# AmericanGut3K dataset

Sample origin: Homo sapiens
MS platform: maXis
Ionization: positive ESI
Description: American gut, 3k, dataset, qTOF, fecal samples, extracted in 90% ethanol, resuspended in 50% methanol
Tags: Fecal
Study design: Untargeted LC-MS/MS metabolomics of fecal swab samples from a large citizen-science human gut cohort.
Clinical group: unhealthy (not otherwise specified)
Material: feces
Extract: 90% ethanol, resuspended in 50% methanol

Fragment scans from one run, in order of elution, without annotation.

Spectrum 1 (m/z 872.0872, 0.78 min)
m=137.0476;h=0.40, m=235.0842;h=0.10, m=251.0643;h=0.35, m=291.0839;h=0.10, m=333.0243;h=0.09, m=413.0500;h=0.08, m=513.9383;h=0.08, m=556.1423;h=0.09, m=575.4880;h=0.12, m=582.6264;h=0.10, m=644.0097;h=1.00, m=645.0063;h=0.15, m=646.0745;h=0.08, m=701.5956;h=0.08

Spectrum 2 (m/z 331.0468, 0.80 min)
m=86.0974;h=0.08, m=102.0389;h=0.08, m=118.0590;h=0.08, m=133.0428;h=0.08, m=138.0901;h=1.00, m=139.0999;h=0.13, m=143.0117;h=0.08, m=156.0991;h=0.07, m=176.0511;h=0.09, m=184.9702;h=0.13, m=186.9724;h=0.11, m=209.1938;h=0.08, m=256.9780;h=0.08, m=275.1265;h=0.09

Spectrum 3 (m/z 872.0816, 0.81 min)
m=135.0172;h=0.09, m=153.0589;h=0.08, m=251.0645;h=0.78, m=252.0728;h=0.10, m=290.0811;h=0.09, m=302.9530;h=0.10, m=480.0746;h=0.09, m=561.0942;h=0.09, m=583.9963;h=0.08, m=643.9609;h=0.11, m=644.0080;h=1.00, m=645.0163;h=0.41, m=646.0190;h=0.10, m=731.3998;h=0.09

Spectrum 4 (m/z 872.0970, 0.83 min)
m=135.0159;h=0.09, m=159.0239;h=0.09, m=251.0640;h=0.61, m=255.0920;h=0.06, m=278.0429;h=0.06, m=438.1064;h=0.06, m=513.1300;h=0.07, m=534.9638;h=0.06, m=557.6148;h=0.06, m=557.8839;h=0.06, m=594.0771;h=0.05, m=622.0398;h=0.11, m=644.0087;h=1.00, m=645.0185;h=0.15

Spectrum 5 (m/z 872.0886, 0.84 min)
m=135.0191;h=0.09, m=137.0496;h=0.08, m=159.0316;h=0.07, m=202.8531;h=0.10, m=251.0618;h=1.00, m=351.9331;h=0.09, m=405.8564;h=0.07, m=558.1705;h=0.08, m=559.0090;h=0.08, m=582.0780;h=0.07, m=643.9267;h=0.12, m=644.0103;h=0.79, m=645.0214;h=0.52, m=692.8779;h=0.07

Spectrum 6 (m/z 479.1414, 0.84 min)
m=135.0157;h=0.14, m=137.0442;h=0.11, m=139.0350;h=0.04, m=213.1261;h=0.04, m=214.1241;h=0.04, m=233.0661;h=0.03, m=251.0636;h=1.00, m=252.0642;h=0.18, m=267.0227;h=0.05, m=299.0322;h=0.04, m=303.0187;h=0.04, m=361.1069;h=0.05, m=371.8735;h=0.04, m=397.0691;h=0.04

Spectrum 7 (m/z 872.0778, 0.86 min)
m=117.0551;h=0.08, m=251.0167;h=0.06, m=251.0641;h=0.82, m=252.9354;h=0.05, m=324.0091;h=0.05, m=349.7422;h=0.06, m=414.9819;h=0.05, m=465.0428;h=0.08, m=534.6518;h=0.07, m=564.6373;h=0.07, m=622.0276;h=0.07, m=644.0140;h=1.00, m=645.0098;h=0.23, m=730.9355;h=0.11

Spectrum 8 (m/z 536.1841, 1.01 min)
m=137.0466;h=0.57, m=152.0577;h=1.00, m=153.0538;h=0.07, m=159.0261;h=0.07, m=244.9546;h=0.06, m=254.1653;h=0.15, m=268.1155;h=0.09, m=269.0870;h=0.23, m=272.1416;h=0.11, m=283.0483;h=0.07, m=292.0792;h=0.07, m=315.1617;h=0.07, m=391.1354;h=0.07, m=402.0592;h=0.06

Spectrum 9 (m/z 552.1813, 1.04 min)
m=120.0796;h=0.08, m=152.0568;h=1.00, m=153.0577;h=0.31, m=154.1134;h=0.05, m=160.0280;h=0.06, m=190.0064;h=0.06, m=208.0243;h=0.10, m=284.0984;h=0.42, m=312.1031;h=0.10, m=381.0016;h=0.06, m=421.1066;h=0.09, m=454.4910;h=0.06, m=509.0074;h=0.07, m=534.2361;h=0.06

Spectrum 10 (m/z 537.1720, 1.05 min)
m=137.0461;h=1.00, m=138.0511;h=0.06, m=152.0566;h=0.98, m=153.0633;h=0.06, m=170.1004;h=0.06, m=194.1336;h=0.06, m=217.0810;h=0.05, m=254.1585;h=0.13, m=268.1045;h=0.15, m=269.0897;h=0.21, m=276.0847;h=0.06, m=293.0806;h=0.05, m=376.1803;h=0.05, m=534.2046;h=0.07

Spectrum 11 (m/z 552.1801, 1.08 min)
m=152.0564;h=1.00, m=153.0589;h=0.23, m=159.0276;h=0.08, m=167.0828;h=0.06, m=268.1093;h=0.07, m=284.0989;h=0.36, m=294.1158;h=0.05, m=374.9556;h=0.05, m=403.1319;h=0.04, m=406.2562;h=0.05, m=418.1454;h=0.07, m=437.0542;h=0.07, m=456.1544;h=0.04, m=475.5331;h=0.04

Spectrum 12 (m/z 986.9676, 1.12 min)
m=120.0790;h=0.12, m=152.0586;h=0.13, m=166.0873;h=0.10, m=449.0265;h=0.12, m=500.8760;h=0.11, m=560.8939;h=0.10, m=626.7823;h=0.13, m=678.9331;h=0.10, m=803.8363;h=0.17, m=803.8903;h=0.15, m=804.8878;h=0.11, m=821.8322;h=0.11, m=821.8879;h=1.00, m=822.8912;h=0.20

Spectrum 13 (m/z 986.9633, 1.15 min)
m=152.0567;h=0.27, m=290.0846;h=0.27, m=431.0081;h=0.16, m=500.8878;h=0.13, m=542.8956;h=0.21, m=560.9020;h=0.20, m=602.9114;h=0.20, m=626.7806;h=0.17, m=652.9575;h=0.19, m=656.7877;h=0.14, m=803.8705;h=0.32, m=804.8858;h=0.13, m=821.8912;h=1.00, m=822.8888;h=0.43

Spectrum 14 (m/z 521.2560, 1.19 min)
m=137.0498;h=0.09, m=152.0565;h=0.48, m=153.0195;h=0.07, m=153.0508;h=0.06, m=237.1352;h=0.06, m=254.1614;h=1.00, m=256.1791;h=0.05, m=268.0968;h=0.11, m=290.0901;h=0.06, m=315.2088;h=0.05, m=316.1815;h=0.08, m=406.0158;h=0.06, m=461.1543;h=0.07, m=494.1643;h=0.05

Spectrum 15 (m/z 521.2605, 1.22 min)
m=118.0743;h=0.06, m=137.0511;h=0.07, m=152.0561;h=0.83, m=166.0923;h=0.06, m=194.1300;h=0.11, m=195.1111;h=0.28, m=217.0669;h=0.06, m=237.1330;h=0.08, m=254.1620;h=1.00, m=255.1576;h=0.11, m=268.1036;h=0.15, m=274.0505;h=0.07, m=355.1112;h=0.06, m=371.0170;h=0.07

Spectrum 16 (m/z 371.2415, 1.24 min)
m=102.0620;h=0.10, m=118.0857;h=0.86, m=121.1031;h=0.12, m=152.0692;h=0.11, m=166.0875;h=0.10, m=184.0753;h=0.11, m=194.1303;h=0.10, m=195.1144;h=0.48, m=196.1178;h=0.15, m=204.0140;h=0.11, m=254.1619;h=1.00, m=255.1631;h=0.32, m=359.2652;h=0.10, m=371.2419;h=0.35

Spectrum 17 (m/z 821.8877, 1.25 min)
m=357.9547;h=0.19, m=374.9848;h=0.53, m=449.0247;h=0.39, m=500.8757;h=0.57, m=528.8786;h=0.18, m=542.8943;h=0.22, m=560.9011;h=0.30, m=602.9133;h=0.23, m=626.7818;h=0.22, m=652.9667;h=0.18, m=656.7808;h=0.18, m=803.8702;h=0.77, m=804.8902;h=0.32, m=821.8898;h=1.00

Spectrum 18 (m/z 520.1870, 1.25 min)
m=135.0300;h=0.04, m=135.0905;h=0.04, m=152.0559;h=0.83, m=153.0555;h=0.13, m=194.1275;h=0.08, m=195.1107;h=0.21, m=212.1390;h=0.05, m=254.1624;h=1.00, m=255.1624;h=0.24, m=266.1494;h=0.05, m=268.1060;h=0.08, m=269.1006;h=0.06, m=389.0503;h=0.04, m=481.4027;h=0.06

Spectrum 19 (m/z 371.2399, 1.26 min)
m=118.0868;h=1.00, m=119.0873;h=0.18, m=120.9723;h=0.13, m=125.0716;h=0.10, m=194.1298;h=0.16, m=195.1142;h=0.18, m=196.0933;h=0.11, m=237.1254;h=0.12, m=254.1576;h=0.72, m=254.2567;h=0.10, m=255.1674;h=0.25, m=359.2485;h=0.12, m=369.2854;h=0.09, m=371.2376;h=0.34

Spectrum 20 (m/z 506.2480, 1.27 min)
m=137.0466;h=0.41, m=138.0524;h=0.06, m=159.0273;h=0.03, m=167.1191;h=0.05, m=185.0990;h=0.04, m=194.1268;h=0.07, m=195.1112;h=0.22, m=237.1331;h=0.03, m=253.0917;h=0.04, m=254.1607;h=1.00, m=255.1682;h=0.15, m=348.0593;h=0.04, m=394.0777;h=0.03

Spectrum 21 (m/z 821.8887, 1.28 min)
m=374.9829;h=0.35, m=449.0177;h=0.21, m=451.8279;h=0.21, m=500.8851;h=0.24, m=514.8585;h=0.13, m=560.8990;h=0.29, m=602.9148;h=0.23, m=626.7679;h=0.14, m=652.9716;h=0.16, m=656.7952;h=0.16, m=730.8206;h=0.20, m=803.8735;h=1.00, m=804.8744;h=0.22, m=821.8918;h=0.56

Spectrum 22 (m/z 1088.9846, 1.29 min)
m=135.0314;h=0.04, m=152.0563;h=1.00, m=153.0593;h=0.08, m=159.0267;h=0.05, m=268.1028;h=0.56, m=271.1038;h=0.04, m=290.0895;h=0.12, m=484.9832;h=0.05, m=507.0716;h=0.04, m=557.1758;h=0.04, m=671.1010;h=0.04, m=729.2362;h=0.04, m=817.1914;h=0.04, m=972.9389;h=0.04

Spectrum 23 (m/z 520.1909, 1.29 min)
m=137.0452;h=0.07, m=140.0186;h=0.04, m=152.0558;h=1.00, m=153.0596;h=0.07, m=167.1189;h=0.05, m=195.1162;h=0.14, m=254.1602;h=0.61, m=255.1695;h=0.04, m=256.1547;h=0.04, m=268.1058;h=0.24, m=269.1125;h=0.04, m=283.1058;h=0.03, m=373.9551;h=0.04, m=428.9262;h=0.04

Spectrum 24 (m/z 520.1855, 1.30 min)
m=152.0563;h=1.00, m=194.1362;h=0.04, m=195.1136;h=0.07, m=254.1612;h=0.69, m=255.1610;h=0.04, m=256.1715;h=0.04, m=268.1043;h=0.20

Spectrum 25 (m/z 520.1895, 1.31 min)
m=135.0269;h=0.03, m=137.0488;h=0.07, m=152.0560;h=1.00, m=153.0574;h=0.06, m=195.1123;h=0.10, m=254.1610;h=0.43, m=255.1759;h=0.05, m=268.1028;h=0.20

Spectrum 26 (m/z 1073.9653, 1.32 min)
m=81.0803;h=0.09, m=137.0458;h=1.00, m=138.0414;h=0.13, m=152.0524;h=0.11, m=253.0909;h=0.15, m=254.1592;h=0.43, m=255.1674;h=0.10, m=421.1234;h=0.09, m=557.1860;h=0.10, m=661.3741;h=0.08, m=785.9405;h=0.08, m=821.2531;h=0.08, m=821.8895;h=0.15, m=957.9100;h=0.09

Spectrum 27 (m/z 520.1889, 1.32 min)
m=135.0328;h=0.04, m=137.0459;h=0.03, m=152.0573;h=1.00, m=153.0599;h=0.06, m=194.1283;h=0.03, m=195.1141;h=0.09, m=196.1154;h=0.04, m=254.1617;h=0.51, m=255.1641;h=0.17, m=268.1044;h=0.24, m=269.1128;h=0.05

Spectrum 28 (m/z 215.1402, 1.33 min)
m=80.0501;h=0.10, m=116.0686;h=0.91, m=117.0783;h=0.21, m=163.0050;h=0.07, m=197.0358;h=0.06, m=215.1392;h=1.00

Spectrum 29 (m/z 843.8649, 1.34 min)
m=152.0541;h=0.08, m=174.0368;h=0.10, m=219.1375;h=0.10, m=254.1591;h=0.09, m=268.0997;h=0.12, m=357.9764;h=0.08, m=477.9606;h=0.07, m=500.8725;h=0.08, m=528.8690;h=0.17, m=579.1840;h=0.09, m=644.0153;h=0.14, m=840.8512;h=0.09, m=841.9165;h=0.09, m=843.8693;h=1.00

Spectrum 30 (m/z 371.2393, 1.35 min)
m=118.0628;h=0.09, m=118.0857;h=0.84, m=137.0479;h=0.07, m=137.0852;h=0.06, m=154.0716;h=0.06, m=167.1209;h=0.13, m=179.1611;h=0.08, m=194.1260;h=0.05, m=195.1113;h=0.32, m=236.0146;h=0.11, m=254.1618;h=1.00, m=255.1623;h=0.19, m=256.1578;h=0.06, m=261.0984;h=0.07

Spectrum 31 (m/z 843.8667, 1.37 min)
m=363.0237;h=0.06, m=528.8644;h=0.14, m=536.9949;h=0.07, m=558.8076;h=0.09, m=602.9017;h=0.18, m=603.2684;h=0.07, m=603.9288;h=0.07, m=604.9039;h=0.08, m=622.0181;h=0.08, m=693.9792;h=0.08, m=743.8525;h=0.07, m=807.1351;h=0.07, m=840.8683;h=0.25, m=843.8645;h=1.00

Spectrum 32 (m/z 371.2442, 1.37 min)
m=118.0847;h=0.39, m=119.1131;h=0.06, m=168.1234;h=0.06, m=194.1287;h=0.22, m=195.1149;h=0.23, m=197.1156;h=0.09, m=228.2168;h=0.11, m=236.9816;h=0.08, m=246.0770;h=0.08, m=254.1626;h=1.00, m=271.1364;h=0.07, m=353.1625;h=0.06, m=369.3540;h=0.07, m=371.2471;h=0.09

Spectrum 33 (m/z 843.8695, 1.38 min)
m=300.9396;h=0.04, m=328.9380;h=0.04, m=356.9937;h=0.04, m=363.9800;h=0.04, m=486.5744;h=0.04, m=528.8762;h=0.20, m=602.9119;h=0.08, m=644.0026;h=0.05, m=753.5509;h=0.04, m=803.8394;h=0.05, m=821.8839;h=0.05, m=840.8647;h=0.09, m=841.3496;h=0.05, m=843.8707;h=1.00

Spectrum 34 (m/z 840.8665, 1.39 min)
m=163.0508;h=0.34, m=215.1359;h=0.40, m=285.9400;h=0.35, m=289.0830;h=0.30, m=528.8716;h=0.41, m=602.9244;h=0.51, m=622.0405;h=0.78, m=624.7026;h=0.38, m=639.7522;h=0.46, m=693.9061;h=0.34, m=803.8622;h=0.50, m=821.8745;h=1.00, m=822.8954;h=0.33, m=840.8655;h=0.65

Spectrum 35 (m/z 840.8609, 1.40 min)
m=147.0746;h=0.52, m=160.0391;h=0.58, m=215.1465;h=0.64, m=261.0933;h=0.64, m=326.9599;h=0.49, m=400.9688;h=0.43, m=449.0227;h=0.67, m=500.8863;h=0.59, m=528.8837;h=1.00, m=542.8936;h=0.78, m=602.9061;h=0.62, m=803.8841;h=0.49, m=821.8622;h=0.68, m=840.8656;h=0.49

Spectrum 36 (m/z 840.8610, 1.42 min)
m=357.9563;h=0.56, m=425.9174;h=0.31, m=501.9124;h=0.32, m=528.8752;h=0.49, m=568.0781;h=0.30, m=602.9090;h=0.86, m=621.4953;h=0.48, m=644.0017;h=0.46, m=728.8120;h=0.45, m=803.8257;h=0.38, m=803.9185;h=0.31, m=804.8881;h=0.44, m=821.8818;h=0.84, m=840.8641;h=1.00

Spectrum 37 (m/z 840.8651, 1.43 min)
m=178.0706;h=0.31, m=217.0542;h=0.26, m=261.0939;h=0.26, m=347.9366;h=0.26, m=413.8223;h=0.27, m=455.8301;h=0.37, m=483.4437;h=0.29, m=602.9125;h=0.69, m=603.9222;h=0.27, m=622.0330;h=0.26, m=644.0239;h=0.26, m=803.8792;h=0.45, m=821.8953;h=1.00, m=840.8553;h=0.27

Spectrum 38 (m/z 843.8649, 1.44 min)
m=224.1015;h=0.04, m=240.1006;h=0.05, m=252.0469;h=0.05, m=296.9252;h=0.05, m=467.8055;h=0.05, m=528.8740;h=0.14, m=602.9094;h=0.12, m=728.7930;h=0.05, m=736.8216;h=0.05, m=774.7803;h=0.05, m=840.8572;h=0.10, m=841.3604;h=0.09, m=841.8573;h=0.07, m=843.8627;h=1.00

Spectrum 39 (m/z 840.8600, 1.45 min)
m=185.0343;h=0.26, m=219.1479;h=0.26, m=339.9484;h=0.26, m=374.9816;h=0.43, m=528.8735;h=0.73, m=560.9130;h=0.28, m=566.0599;h=0.31, m=602.9153;h=1.00, m=626.7918;h=0.39, m=637.5649;h=0.44, m=644.0175;h=0.36, m=670.7991;h=0.26, m=803.8785;h=0.43, m=821.8832;h=0.52

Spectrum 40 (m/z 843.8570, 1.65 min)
m=289.0661;h=0.05, m=380.9398;h=0.06, m=403.8158;h=0.06, m=428.7744;h=0.06, m=528.8696;h=0.07, m=543.9219;h=0.06, m=548.0526;h=0.05, m=602.9098;h=0.19, m=603.9327;h=0.07, m=644.0001;h=0.05, m=682.3683;h=0.07, m=840.8464;h=0.18, m=841.3712;h=0.22, m=843.8643;h=1.00

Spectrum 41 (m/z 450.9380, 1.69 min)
m=93.0688;h=0.10, m=166.8656;h=0.13, m=196.1154;h=0.10, m=246.8973;h=0.10, m=297.8051;h=0.12, m=301.9279;h=0.10, m=303.0131;h=0.11, m=325.8987;h=0.11, m=362.9784;h=0.15, m=375.9731;h=0.14, m=393.4077;h=0.10, m=421.1535;h=0.16, m=430.4217;h=0.36, m=439.4264;h=1.00

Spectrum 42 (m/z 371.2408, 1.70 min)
m=118.0860;h=0.48, m=125.0042;h=0.06, m=155.9989;h=0.06, m=195.1135;h=0.23, m=208.9802;h=0.06, m=239.9612;h=0.06, m=254.1081;h=0.05, m=254.1618;h=1.00, m=255.1694;h=0.08, m=275.0204;h=0.06, m=294.2015;h=0.08, m=349.0004;h=0.06, m=357.0611;h=0.08, m=371.2408;h=0.16

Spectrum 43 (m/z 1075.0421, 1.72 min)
m=194.1310;h=0.05, m=195.1105;h=0.14, m=196.1128;h=0.03, m=237.1440;h=0.05, m=253.7521;h=0.04, m=254.1607;h=1.00, m=255.1627;h=0.17, m=351.1181;h=0.03, m=359.0682;h=0.03, m=433.0266;h=0.03, m=448.3828;h=0.04, m=1073.3817;h=0.05

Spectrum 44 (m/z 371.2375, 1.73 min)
m=113.0214;h=0.05, m=118.0870;h=0.40, m=119.0875;h=0.08, m=153.0120;h=0.04, m=194.1288;h=0.05, m=195.1129;h=0.71, m=196.1154;h=0.05, m=215.1348;h=0.11, m=254.1613;h=1.00, m=255.1689;h=0.18, m=259.2403;h=0.04, m=339.2574;h=0.05, m=369.1940;h=0.07, m=371.2378;h=0.32

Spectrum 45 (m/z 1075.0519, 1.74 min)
m=195.1126;h=0.18, m=254.1604;h=1.00, m=255.1609;h=0.12, m=256.1683;h=0.04, m=843.8688;h=0.06

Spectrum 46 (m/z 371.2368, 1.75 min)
m=112.9941;h=0.05, m=118.0860;h=0.64, m=125.0046;h=0.04, m=167.1160;h=0.12, m=176.1156;h=0.04, m=187.1093;h=0.05, m=195.1134;h=0.35, m=203.0291;h=0.03, m=248.9143;h=0.04, m=254.1609;h=1.00, m=255.1649;h=0.10, m=326.1022;h=0.05, m=332.9419;h=0.04, m=337.1221;h=0.05

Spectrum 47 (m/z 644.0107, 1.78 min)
m=195.1136;h=0.06, m=237.1271;h=0.05, m=244.9217;h=0.06, m=247.9678;h=0.04, m=384.0193;h=0.05, m=509.3861;h=0.05, m=541.9086;h=0.04, m=543.4762;h=0.06, m=551.4639;h=0.05, m=594.0916;h=0.04, m=630.2919;h=0.05, m=634.5142;h=0.05, m=641.6744;h=0.06, m=644.0074;h=1.00

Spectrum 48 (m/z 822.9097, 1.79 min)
m=374.9823;h=0.35, m=449.0216;h=0.26, m=500.8803;h=0.31, m=501.8853;h=0.13, m=528.8758;h=0.12, m=560.9008;h=0.20, m=591.9455;h=0.11, m=602.9108;h=0.22, m=626.7761;h=0.17, m=652.9786;h=0.10, m=656.7883;h=0.19, m=730.8247;h=0.16, m=803.8771;h=1.00, m=804.8771;h=0.20

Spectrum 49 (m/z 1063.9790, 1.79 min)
m=247.1324;h=0.11, m=434.9967;h=0.13, m=449.0135;h=0.12, m=500.8749;h=0.15, m=560.8978;h=0.14, m=602.9136;h=0.24, m=626.7874;h=0.13, m=652.9715;h=0.24, m=656.8011;h=0.13, m=803.8836;h=0.36, m=804.8687;h=0.11, m=821.8836;h=1.00, m=822.8886;h=0.31, m=823.8970;h=0.12

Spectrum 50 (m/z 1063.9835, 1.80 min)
m=247.1309;h=0.09, m=362.9840;h=0.10, m=374.9812;h=0.23, m=449.0220;h=0.17, m=466.0555;h=0.08, m=526.0697;h=0.08, m=528.8730;h=0.17, m=560.9105;h=0.11, m=579.7891;h=0.08, m=602.9177;h=0.12, m=803.8773;h=0.42, m=821.8892;h=1.00, m=822.8907;h=0.26, m=843.8550;h=0.08

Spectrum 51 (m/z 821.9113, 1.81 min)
m=301.9316;h=0.15, m=374.9827;h=0.44, m=449.0190;h=0.33, m=451.8254;h=0.15, m=500.8803;h=0.25, m=528.8746;h=0.21, m=542.8915;h=0.18, m=560.9013;h=0.19, m=591.9444;h=0.12, m=602.9166;h=0.26, m=626.7769;h=0.21, m=656.7879;h=0.26, m=803.8774;h=1.00, m=804.8781;h=0.30

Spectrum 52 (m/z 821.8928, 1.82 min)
m=301.9315;h=0.10, m=374.9842;h=0.32, m=449.0205;h=0.24, m=500.8826;h=0.21, m=528.8717;h=0.12, m=542.8915;h=0.12, m=560.8984;h=0.17, m=602.9130;h=0.19, m=626.7764;h=0.12, m=652.9673;h=0.15, m=730.8239;h=0.20, m=803.8773;h=1.00, m=804.8786;h=0.21, m=821.8872;h=0.78

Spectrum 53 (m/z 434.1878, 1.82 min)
m=129.1318;h=0.07, m=158.0759;h=0.05, m=187.0667;h=0.05, m=188.0869;h=0.05, m=190.1003;h=0.05, m=195.1066;h=0.05, m=201.0711;h=0.09, m=224.0825;h=0.07, m=240.1706;h=0.11, m=267.1361;h=0.06, m=272.1433;h=0.07, m=418.1685;h=0.06, m=420.0074;h=0.10, m=434.1890;h=1.00

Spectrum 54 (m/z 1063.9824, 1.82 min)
m=374.9825;h=0.57, m=431.0089;h=0.21, m=449.0209;h=0.45, m=500.8714;h=0.22, m=528.8680;h=0.19, m=542.8997;h=0.24, m=602.9130;h=0.22, m=626.7770;h=0.22, m=656.7765;h=0.22, m=730.8105;h=0.23, m=803.8777;h=0.57, m=804.8906;h=0.29, m=821.8828;h=1.00, m=822.8903;h=0.39

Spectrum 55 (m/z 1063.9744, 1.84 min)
m=374.9844;h=0.38, m=381.0144;h=0.10, m=449.0153;h=0.27, m=451.8295;h=0.11, m=466.0638;h=0.13, m=500.8768;h=0.15, m=560.9030;h=0.15, m=575.9387;h=0.10, m=656.7914;h=0.13, m=803.8796;h=0.50, m=804.8815;h=0.23, m=821.8900;h=1.00, m=822.8875;h=0.18, m=843.8715;h=0.11

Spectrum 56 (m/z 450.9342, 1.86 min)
m=92.0716;h=0.09, m=98.9746;h=0.09, m=148.0291;h=0.14, m=166.8664;h=0.12, m=192.0367;h=0.08, m=284.9260;h=0.09, m=293.9517;h=0.08, m=301.9207;h=0.15, m=310.9402;h=0.12, m=326.1563;h=0.08, m=421.4211;h=0.09, m=430.4169;h=0.40, m=439.4272;h=1.00, m=439.9296;h=0.27

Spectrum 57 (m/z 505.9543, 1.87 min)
m=200.9491;h=0.11, m=204.0648;h=0.08, m=205.0803;h=0.10, m=244.1162;h=0.07, m=253.0622;h=0.11, m=292.9334;h=0.07, m=301.9299;h=0.07, m=308.9455;h=0.07, m=310.9296;h=0.07, m=385.8180;h=0.07, m=439.4275;h=1.00, m=439.9565;h=0.20, m=441.4204;h=0.12, m=498.1150;h=0.09

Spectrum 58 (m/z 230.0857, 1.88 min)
m=111.0463;h=0.04, m=125.0079;h=0.19, m=126.0117;h=0.06, m=139.0206;h=0.08, m=185.0278;h=1.00, m=186.0322;h=0.21, m=187.0278;h=0.05, m=230.0860;h=0.22

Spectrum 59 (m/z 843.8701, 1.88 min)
m=374.9769;h=0.04, m=399.8366;h=0.04, m=502.8221;h=0.05, m=504.8701;h=0.04, m=520.8431;h=0.07, m=528.8793;h=0.11, m=529.8715;h=0.04, m=542.8925;h=0.04, m=558.8668;h=0.04, m=602.9125;h=0.17, m=822.8820;h=0.04, m=840.8615;h=0.36, m=841.3638;h=0.19, m=843.8709;h=1.00

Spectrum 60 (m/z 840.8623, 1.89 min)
m=357.9575;h=0.20, m=413.8155;h=0.20, m=500.8741;h=0.30, m=524.8772;h=0.24, m=528.8723;h=0.58, m=542.8860;h=0.22, m=602.9141;h=0.92, m=603.9161;h=0.21, m=639.7433;h=0.22, m=693.9771;h=0.24, m=803.8752;h=0.61, m=821.8907;h=1.00, m=822.9081;h=0.30, m=840.8606;h=0.68
